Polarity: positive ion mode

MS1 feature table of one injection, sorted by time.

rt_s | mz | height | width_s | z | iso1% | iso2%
249 | 744.856 | 1.5e4 | 3 | 1 | 46 | -
249 | 624.546 | 1.4e4 | 2 | - | - | -
249 | 745.056 | 1.4e4 | 3 | 1 | 47 | -
249 | 744.267 | 1.3e4 | 3 | - | - | -
249 | 915.804 | 1.3e4 | 3 | - | - | -
249 | 617.043 | 1.2e4 | 3 | 3 | 128 | -
249 | 616.886 | 1.1e4 | 2 | - | - | -
249 | 620.223 | 1.1e4 | 3 | - | - | -
249 | 620.062 | 1.0e4 | 3 | 3 | 76 | -
249 | 623.392 | 1.0e4 | 3 | - | - | -
249 | 744.659 | 9.4e3 | 2 | 1 | 49 | -
249 | 617.541 | 9.0e3 | 2 | 2 | 56 | -
249 | 743.664 | 8.8e3 | 2 | - | - | -
249 | 925.072 | 8.5e3 | 3 | 1 | 62 | 83
249 | 620.714 | 7.9e3 | 2 | 3 | 91 | -
249 | 626.714 | 7.8e3 | 2 | - | - | -
249 | 619.211 | 7.4e3 | 3 | 2 | 77 | -
249 | 916.306 | 7.2e3 | 3 | - | - | -
249 | 624.882 | 7.1e3 | 3 | 3 | 86 | -
249 | 618.207 | 7.0e3 | 2 | - | - | -
249 | 933.887 | 6.8e3 | 3 | - | - | -
249 | 735.662 | 6.7e3 | 2 | - | - | -
249 | 543.480 | 6.2e3 | 2 | - | - | -
249 | 627.224 | 6.1e3 | 2 | 3 | 178 | -
249 | 613.377 | 5.7e3 | 2 | 3 | 179 | -
249 | 745.458 | 5.5e3 | 2 | - | - | -
249 | 736.653 | 5.3e3 | 2 | - | - | -
249 | 740.458 | 4.7e3 | 2 | - | - | -
250 | 752.872 | 1.7e4 | 3 | - | - | -
250 | 630.893 | 1.6e4 | 3 | 3 | 164 | -
250 | 622.725 | 1.6e4 | 3 | - | - | -
250 | 752.672 | 1.6e4 | 3 | - | - | -
250 | 630.068 | 1.4e4 | 3 | - | - | -
250 | 630.730 | 1.2e4 | 2 | - | - | -
250 | 936.830 | 1.0e4 | 3 | 2 | 65 | -
250 | 926.816 | 1.0e4 | 2 | - | - | -
250 | 753.464 | 9.8e3 | 3 | 1 | 51 | -
250 | 745.259 | 9.6e3 | 3 | - | - | -
250 | 635.724 | 8.8e3 | 2 | - | - | -
250 | 628.221 | 8.5e3 | 2 | - | - | -
250 | 937.567 | 8.1e3 | 2 | 2 | 64 | -
250 | 937.817 | 8.1e3 | 3 | 2 | 61 | -
250 | 753.273 | 7.9e3 | 2 | - | - | -
250 | 988.941 | 7.7e3 | 4 | - | - | -
250 | 744.470 | 7.2e3 | 2 | - | - | -
250 | 627.393 | 7.0e3 | 2 | 3 | 104 | -
250 | 543.628 | 6.7e3 | 2 | - | - | -
250 | 737.248 | 6.4e3 | 2 | - | - | -
250 | 754.656 | 6.3e3 | 2 | - | - | -
250 | 542.919 | 5.9e3 | 1 | - | - | -
250 | 620.880 | 5.9e3 | 2 | 3 | 143 | -
250 | 754.854 | 5.5e3 | 2 | - | - | -
250 | 537.335 | 5.2e3 | 2 | - | - | -
250 | 763.857 | 5.2e3 | 2 | - | - | -
250 | 543.768 | 4.5e3 | 2 | - | - | -
250 | 638.397 | 2.0e4 | 3 | 3 | 82 | -
250 | 761.473 | 1.7e4 | 2 | - | - | -
250 | 761.676 | 1.5e4 | 2 | - | - | -
250 | 753.072 | 1.4e4 | 2 | 1 | 74 | -
250 | 753.861 | 1.2e4 | 3 | - | - | -
250 | 947.334 | 1.2e4 | 2 | 2 | 70 | -
250 | 753.662 | 1.2e4 | 3 | - | - | -
250 | 947.585 | 1.2e4 | 2 | - | - | -
250 | 762.466 | 1.1e4 | 3 | 1 | 58 | -
250 | 762.669 | 1.1e4 | 3 | - | - | -
250 | 638.073 | 1.0e4 | 3 | - | - | -
250 | 549.774 | 8.9e3 | 2 | - | - | -
250 | 948.572 | 8.0e3 | 3 | - | - | -
250 | 761.275 | 7.9e3 | 2 | - | - | -
250 | 936.077 | 7.3e3 | 2 | 2 | 177 | -
250 | 642.230 | 7.3e3 | 3 | - | - | -
250 | 762.865 | 7.2e3 | 2 | - | - | -
250 | 550.625 | 6.8e3 | 2 | - | - | -
250 | 762.082 | 6.4e3 | 3 | - | - | -
250 | 771.069 | 6.4e3 | 2 | - | - | -
250 | 550.481 | 6.2e3 | 2 | - | - | -
250 | 628.386 | 5.8e3 | 2 | - | - | -
250 | 550.060 | 5.7e3 | 2 | - | - | -
250 | 642.069 | 5.6e3 | 3 | - | - | -
250 | 948.087 | 5.4e3 | 2 | - | - | -
250 | 544.194 | 5.3e3 | 2 | - | - | -
250 | 632.713 | 4.9e3 | 2 | - | - | -
250 | 555.500 | 4.9e3 | 2 | - | - | -
250 | 635.558 | 4.2e3 | 2 | - | - | -
250 | 640.217 | 4.2e3 | 2 | - | - | -
250 | 645.734 | 1.9e4 | 3 | 3 | 70 | -
250 | 644.908 | 1.6e4 | 3 | 3 | 99 | -
250 | 770.484 | 1.2e4 | 2 | - | - | -
250 | 770.281 | 1.2e4 | 2 | - | - | -
250 | 761.878 | 1.1e4 | 3 | - | - | -
250 | 644.740 | 1.1e4 | 3 | 3 | 186 | -
250 | 958.342 | 9.8e3 | 2 | 2 | 71 | -
250 | 637.401 | 9.6e3 | 2 | - | - | -
250 | 634.733 | 9.1e3 | 3 | - | - | -
250 | 771.474 | 8.8e3 | 3 | - | - | -
250 | 770.685 | 8.7e3 | 3 | - | - | -
250 | 752.465 | 8.2e3 | 2 | - | - | -
250 | 762.272 | 8.0e3 | 2 | - | - | -
250 | 634.897 | 7.8e3 | 3 | 2 | 72 | -
250 | 549.917 | 7.7e3 | 3 | - | - | -
250 | 556.206 | 7.4e3 | 3 | - | - | -
250 | 959.579 | 7.1e3 | 2 | - | - | -
250 | 556.774 | 6.7e3 | 2 | - | - | -
250 | 771.671 | 6.4e3 | 2 | - | - | -
250 | 555.355 | 5.8e3 | 2 | - | - | -
250 | 553.771 | 5.5e3 | 2 | - | - | -
250 | 770.080 | 5.4e3 | 2 | - | - | -
250 | 556.350 | 5.4e3 | 2 | - | - | -
250 | 549.071 | 5.1e3 | 2 | - | - | -
250 | 550.770 | 4.8e3 | 1 | - | - | -
250 | 770.887 | 4.7e3 | 2 | - | - | -
250 | 772.467 | 4.5e3 | 2 | - | - | -
250 | 656.228 | 3.9e3 | 1 | - | - | -
251 | 652.414 | 1.6e4 | 3 | - | - | -
251 | 652.246 | 1.5e4 | 2 | 3 | 86 | -
251 | 653.071 | 1.4e4 | 3 | 3 | 70 | -
251 | 779.287 | 1.1e4 | 3 | - | - | -
251 | 652.907 | 9.4e3 | 3 | 3 | 154 | -
251 | 779.087 | 9.0e3 | 3 | - | - | -
251 | 780.277 | 8.7e3 | 3 | - | - | -
251 | 562.497 | 8.5e3 | 2 | - | - | -
251 | 556.062 | 8.2e3 | 3 | - | - | -
251 | 562.352 | 8.0e3 | 3 | - | - | -
251 | 652.083 | 8.0e3 | 3 | - | - | -
251 | 969.597 | 7.9e3 | 2 | - | - | -
251 | 780.077 | 7.9e3 | 3 | - | - | -
251 | 561.788 | 7.8e3 | 2 | - | - | -
251 | 779.487 | 7.0e3 | 2 | - | - | -
251 | 567.935 | 6.5e3 | 3 | - | - | -
251 | 562.637 | 6.4e3 | 3 | - | - | -
251 | 561.645 | 5.9e3 | 3 | - | - | -
251 | 779.881 | 5.8e3 | 2 | - | - | -
251 | 562.210 | 5.7e3 | 1 | - | - | -
251 | 780.479 | 5.7e3 | 2 | - | - | -
251 | 563.061 | 5.7e3 | 2 | - | - | -
251 | 563.204 | 5.3e3 | 2 | - | - | -
251 | 778.888 | 5.3e3 | 2 | - | - | -
251 | 561.933 | 5.2e3 | 2 | - | - | -
251 | 992.600 | 4.9e3 | 2 | 2 | 76 | -
251 | 649.401 | 4.5e3 | 2 | 3 | 102 | -
251 | 650.227 | 4.3e3 | 1 | - | - | -
251 | 562.780 | 4.3e3 | 2 | - | - | -
251 | 648.724 | 4.2e3 | 2 | - | - | -
251 | 563.348 | 3.8e3 | 2 | - | - | -
251 | 659.750 | 1.3e4 | 2 | 2 | 69 | -
251 | 659.586 | 1.3e4 | 3 | 3 | 66 | -
251 | 660.409 | 1.1e4 | 3 | 3 | 79 | -
251 | 645.567 | 1.0e4 | 3 | 3 | 169 | -
251 | 568.785 | 9.1e3 | 3 | - | - | -
251 | 568.640 | 9.0e3 | 2 | - | - | -
251 | 787.891 | 8.1e3 | 3 | - | - | -
251 | 969.348 | 7.9e3 | 3 | 2 | 74 | -
251 | 661.235 | 7.7e3 | 3 | - | - | -
251 | 789.086 | 7.3e3 | 2 | - | - | -
251 | 568.931 | 7.2e3 | 2 | - | - | -
251 | 652.074 | 7.1e3 | 3 | - | - | -
251 | 788.883 | 6.9e3 | 2 | - | - | -
251 | 660.084 | 6.7e3 | 2 | - | - | -
251 | 980.356 | 6.5e3 | 2 | 2 | 72 | -
251 | 980.608 | 6.3e3 | 2 | - | - | -
251 | 568.083 | 6.1e3 | 2 | - | - | -
251 | 575.638 | 5.9e3 | 3 | - | - | -
251 | 991.357 | 5.7e3 | 2 | 2 | 74 | -
251 | 659.416 | 5.5e3 | 2 | - | - | -
251 | 568.220 | 5.5e3 | 2 | - | - | -
251 | 970.586 | 5.4e3 | 2 | - | - | -
251 | 797.495 | 5.2e3 | 2 | - | - | -
251 | 568.500 | 5.1e3 | 2 | - | - | -
251 | 656.905 | 5.0e3 | 2 | - | - | -
251 | 668.572 | 5.0e3 | 3 | 3 | 65 | -
251 | 787.690 | 5.0e3 | 2 | - | - | -
251 | 981.843 | 4.9e3 | 2 | - | - | -
251 | 958.086 | 4.5e3 | 2 | - | - | -
251 | 806.891 | 4.2e3 | 3 | - | - | -
251 | 667.745 | 1.3e4 | 2 | - | - | -
251 | 667.091 | 1.1e4 | 2 | - | - | -
251 | 666.920 | 1.1e4 | 3 | 3 | 83 | -
251 | 574.934 | 8.8e3 | 3 | - | - | -
251 | 575.075 | 8.5e3 | 2 | - | - | -
251 | 668.080 | 7.7e3 | 3 | - | - | -
251 | 788.093 | 7.6e3 | 3 | - | - | -
251 | 575.783 | 7.2e3 | 2 | - | - | -
251 | 581.367 | 6.7e3 | 2 | - | - | -
251 | 805.507 | 6.4e3 | 3 | - | - | -
251 | 796.893 | 6.3e3 | 3 | - | - | -
251 | 797.097 | 6.0e3 | 2 | - | - | -
251 | 569.351 | 5.8e3 | 2 | - | - | -
251 | 667.579 | 5.8e3 | 3 | 3 | 184 | -
251 | 991.614 | 5.7e3 | 2 | 2 | 78 | -
251 | 668.738 | 5.6e3 | 2 | - | - | -
251 | 575.218 | 5.6e3 | 2 | - | - | -
251 | 788.295 | 5.6e3 | 2 | - | - | -
251 | 797.686 | 5.3e3 | 2 | - | - | -
251 | 582.077 | 5.1e3 | 2 | - | - | -
251 | 569.635 | 4.9e3 | 1 | - | - | -
251 | 675.417 | 4.6e3 | 2 | 2 | 104 | -
251 | 788.683 | 4.1e3 | 2 | - | - | -
251 | 571.933 | 4.1e3 | 2 | - | - | -
251 | 798.090 | 4.0e3 | 2 | - | - | -
251 | 575.498 | 3.6e3 | 2 | - | - | -
